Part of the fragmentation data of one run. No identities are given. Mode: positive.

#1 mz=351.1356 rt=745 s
Major (above 50% of base peak): 333.2502
Moderate (15-50%): 305.2163
Minor (below 15%): 315.2929 293.1840 231.1622 334.1054 291.2963 332.3134 323.3573 185.0831

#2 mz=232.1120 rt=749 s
Major (above 50% of base peak): 215.1812 214.2480
Moderate (15-50%): 204.1857 109.1172 175.1366 197.1396 136.1161 171.1928 175.8974 161.9253

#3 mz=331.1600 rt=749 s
Major (above 50% of base peak): 211.0968 210.0792
Moderate (15-50%): 209.0771
Minor (below 15%): 314.2299 313.2202

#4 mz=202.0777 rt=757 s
Major (above 50% of base peak): 184.1367
Moderate (15-50%): 142.1053 185.1047 141.0809
Minor (below 15%): 159.1079 142.9324 156.1837 161.1203

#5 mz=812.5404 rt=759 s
Major (above 50% of base peak): 725.5527 605.6150 207.9120 627.6686
Moderate (15-50%): 714.6592
Minor (below 15%): 645.6255 794.6580 812.5367 606.6775 726.3431

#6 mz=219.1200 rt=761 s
Major (above 50% of base peak): 219.1168
Moderate (15-50%): 149.0595
Minor (below 15%): 201.1271 173.0960 204.0932 91.0542 135.0802 191.1064 191.0850 97.0647

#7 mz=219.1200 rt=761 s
Major (above 50% of base peak): 201.1133 145.0958 163.1037 149.0933
Moderate (15-50%): 173.1499 177.2079 159.0457 135.0763 89.1120
Minor (below 15%): 191.1811

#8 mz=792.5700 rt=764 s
Major (above 50% of base peak): 607.6254
Moderate (15-50%): 775.5588 606.7208
Minor (below 15%): 605.7005 774.4812

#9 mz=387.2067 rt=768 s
Major (above 50% of base peak): 331.1617
Moderate (15-50%): 369.3005 341.3944
Minor (below 15%): 351.3936 370.3670 265.3232 247.2870 325.3657 359.3131 332.0305

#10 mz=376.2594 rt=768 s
Major (above 50% of base peak): 358.2608 293.1627 359.1959
Moderate (15-50%): 209.0583 302.1912 331.2473 341.2723 256.1683
Minor (below 15%): 316.3216 306.2350

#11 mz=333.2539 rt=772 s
Major (above 50% of base peak): 315.2501
Moderate (15-50%): 211.1770
Minor (below 15%): 316.2959 213.2289 287.3359 212.1017 277.3039 291.2888 259.1035 297.2139

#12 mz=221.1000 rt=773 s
Major (above 50% of base peak): 164.9975 203.1178
Moderate (15-50%): 142.9995 105.0362 117.0354
Minor (below 15%): 179.1486 163.1228 175.1328 151.1721 161.1414

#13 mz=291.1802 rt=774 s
Major (above 50% of base peak): 235.0501
Moderate (15-50%): 273.2671 179.0947
Minor (below 15%): 169.0810 245.2331 263.2433 274.1852 231.1515 191.1846 249.2171

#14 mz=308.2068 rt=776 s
Major (above 50% of base peak): 290.2924 207.1096
Moderate (15-50%): 291.2000 271.9040 270.9168 280.3100 230.1666 224.1505 216.0872
Minor (below 15%): 299.2742

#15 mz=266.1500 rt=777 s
Major (above 50% of base peak): 147.0802 266.1538
Moderate (15-50%): 234.1274 131.0853
Minor (below 15%): 130.0650

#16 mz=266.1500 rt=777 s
Major (above 50% of base peak): 234.1021
Moderate (15-50%): 147.0800
Minor (below 15%): 248.1586 247.1531

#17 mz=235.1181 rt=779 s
Major (above 50% of base peak): 217.1863
Minor (below 15%): 157.0618 165.0902 97.1048 179.0886 135.1144 151.1710 217.8968 149.0704 193.1068

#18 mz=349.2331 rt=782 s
Major (above 50% of base peak): 331.1862
Moderate (15-50%): 149.1685 291.1089
Minor (below 15%): 332.1537 313.2557 303.1529 229.0891 264.9155 293.1750 233.1628

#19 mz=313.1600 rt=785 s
Major (above 50% of base peak): 257.0960
Moderate (15-50%): 295.2165 271.2083 213.1001 253.1915
Minor (below 15%): 193.0533 267.1884 235.1826 277.2127 113.0947

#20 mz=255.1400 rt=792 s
Major (above 50% of base peak): 237.1495
Moderate (15-50%): 219.1738 177.1198 151.0683 195.0765
Minor (below 15%): 209.1368 191.2022 137.1659 123.1048 109.0603

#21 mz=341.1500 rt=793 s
Major (above 50% of base peak): 219.0711 323.1487
Moderate (15-50%): 221.0619
Minor (below 15%): 245.1040 263.1269 105.0318 247.1697 147.0359 117.0840 193.0813

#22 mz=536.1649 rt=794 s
Major (above 50% of base peak): 299.0613 281.0507
Moderate (15-50%): 149.0447 415.0359 344.9760 359.0278 167.0552
Minor (below 15%): 221.0840 223.0632 341.0172

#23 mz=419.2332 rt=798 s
Major (above 50% of base peak): 401.2819 410.8724
Moderate (15-50%): 402.2783 275.1235
Minor (below 15%): 373.3396 359.3028 127.0899 293.2984 265.1773 383.2843

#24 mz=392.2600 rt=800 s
Major (above 50% of base peak): 308.1969 374.2427
Moderate (15-50%): 307.1841
Minor (below 15%): 306.1803 290.1821

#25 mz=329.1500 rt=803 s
Major (above 50% of base peak): 209.0594
Minor (below 15%): 311.1754 197.1023

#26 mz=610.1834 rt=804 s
Major (above 50% of base peak): 355.0694
Moderate (15-50%): 285.0091 221.0840 299.0612 239.0945 149.0446
Minor (below 15%): 281.0506 400.9838 415.0356 418.9945

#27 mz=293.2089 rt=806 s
Major (above 50% of base peak): 133.0642 221.1167
Moderate (15-50%): 234.1268 277.2166 276.2311 175.1104 203.1060 276.2030 131.0854
Minor (below 15%): 155.8787

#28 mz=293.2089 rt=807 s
Major (above 50% of base peak): 277.1492 221.1154 276.2933
Minor (below 15%): 234.2210 238.1387 180.1740 222.0565 220.1396 252.2127 175.1586

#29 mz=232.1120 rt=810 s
Major (above 50% of base peak): 232.1116
Minor (below 15%): 175.1109 216.0930 189.1267 176.1157 217.0969 161.0959

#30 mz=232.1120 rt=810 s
Major (above 50% of base peak): 215.1383 150.1534 204.1959
Moderate (15-50%): 136.0508 176.1849 187.1841 175.2032 190.1087 229.1199 135.0501

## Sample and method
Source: Homo sapiens
Mass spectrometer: LTQ Orbitrap Velos
Method: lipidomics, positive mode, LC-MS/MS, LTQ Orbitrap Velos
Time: 0 h
Treatment: icMERS-CoV infection
Extract: MPLEx chloroform/methanol, lipid phase
Material: primary human airway epithelial cells
Title: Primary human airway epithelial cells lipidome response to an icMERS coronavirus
